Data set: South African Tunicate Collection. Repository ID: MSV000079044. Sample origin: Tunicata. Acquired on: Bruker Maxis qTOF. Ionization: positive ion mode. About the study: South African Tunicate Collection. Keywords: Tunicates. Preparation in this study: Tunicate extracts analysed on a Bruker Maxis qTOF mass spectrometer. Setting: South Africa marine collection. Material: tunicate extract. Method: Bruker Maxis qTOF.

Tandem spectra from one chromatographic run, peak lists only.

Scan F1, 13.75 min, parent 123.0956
mz = { 106.064, 107.072, 121.085, 123.097 };
intensity = { 614, 1000, 166, 349 };

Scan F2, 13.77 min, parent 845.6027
mz = { 122.092, 187.070, 189.090, 207.100, 217.084, 233.082, 235.096, 251.089, 261.073, 262.183, 279.085, 280.090, 297.096, 298.099, 305.171, 317.170, 449.230, 561.336, 618.405, 621.354, 622.361, 673.462, 674.462, 675.478, 731.513, 733.481, 734.491, 734.582, 735.494, 785.583, 786.586, 787.583, 841.609, 842.639, 843.643, 845.603 };
intensity = { 18, 13, 27, 110, 38, 25, 72, 35, 58, 13, 337, 59, 132, 45, 15, 13, 14, 47, 23, 30, 16, 66, 60, 15, 30, 106, 69, 14, 25, 129, 82, 29, 19, 120, 110, 1000 };

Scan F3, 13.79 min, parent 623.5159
mz = { 225.031, 620.403, 621.550, 623.515 };
intensity = { 79, 122, 53, 1000 };

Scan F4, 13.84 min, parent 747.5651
mz = { 412.190, 505.332, 521.306, 523.319, 524.316, 633.427, 634.425, 635.442, 636.426, 636.461, 709.366, 710.391, 711.375, 743.549, 744.067, 745.546, 747.568 };
intensity = { 88, 50, 88, 84, 48, 52, 106, 166, 76, 93, 113, 104, 85, 67, 96, 214, 1000 };

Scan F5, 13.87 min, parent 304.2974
mz = { 91.055, 92.056, 163.058, 212.235, 213.245, 214.235, 304.297 };
intensity = { 90, 54, 63, 258, 45, 61, 1000 };

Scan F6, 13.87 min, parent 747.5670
mz = { 523.305, 633.431, 634.416, 635.445, 636.436, 709.379, 711.372, 743.546, 744.062, 744.553, 745.550, 747.566 };
intensity = { 77, 53, 53, 179, 101, 160, 50, 89, 43, 74, 108, 1000 };

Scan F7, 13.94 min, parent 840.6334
mz = { 182.193, 189.090, 207.097, 217.096, 233.083, 235.088, 235.110, 251.091, 252.093, 261.079, 279.085, 280.086, 297.098, 298.095, 449.199, 651.493, 673.462, 674.451, 690.476, 733.470, 734.494, 772.623, 785.584, 786.594, 837.537, 837.896 };
intensity = { 148, 156, 122, 185, 431, 139, 207, 178, 97, 165, 1000, 97, 482, 363, 97, 153, 365, 163, 156, 328, 204, 97, 453, 148, 107, 97 };

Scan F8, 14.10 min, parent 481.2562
mz = { 129.987, 345.899, 449.124, 479.239, 481.256 };
intensity = { 59, 89, 98, 190, 1000 };

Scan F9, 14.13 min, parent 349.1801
mz = { 129.989, 201.026, 347.159, 347.191, 347.293, 349.180 };
intensity = { 76, 81, 177, 56, 59, 1000 };

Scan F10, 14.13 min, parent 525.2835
mz = { 165.185, 184.977, 347.177, 522.593, 523.258, 525.281 };
intensity = { 121, 88, 88, 54, 94, 1000 };

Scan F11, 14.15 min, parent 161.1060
mz = { 120.076, 131.065, 132.082, 145.079, 146.085, 147.087, 148.108, 159.092, 161.106 };
intensity = { 76, 67, 133, 239, 260, 54, 59, 109, 1000 };

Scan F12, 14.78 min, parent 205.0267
mz = { 102.992, 104.851, 121.010, 144.021, 145.008, 158.974, 162.036, 163.018, 164.023, 181.030, 186.035, 203.110 };
intensity = { 114, 70, 79, 169, 340, 60, 58, 1000, 56, 301, 47, 54 };
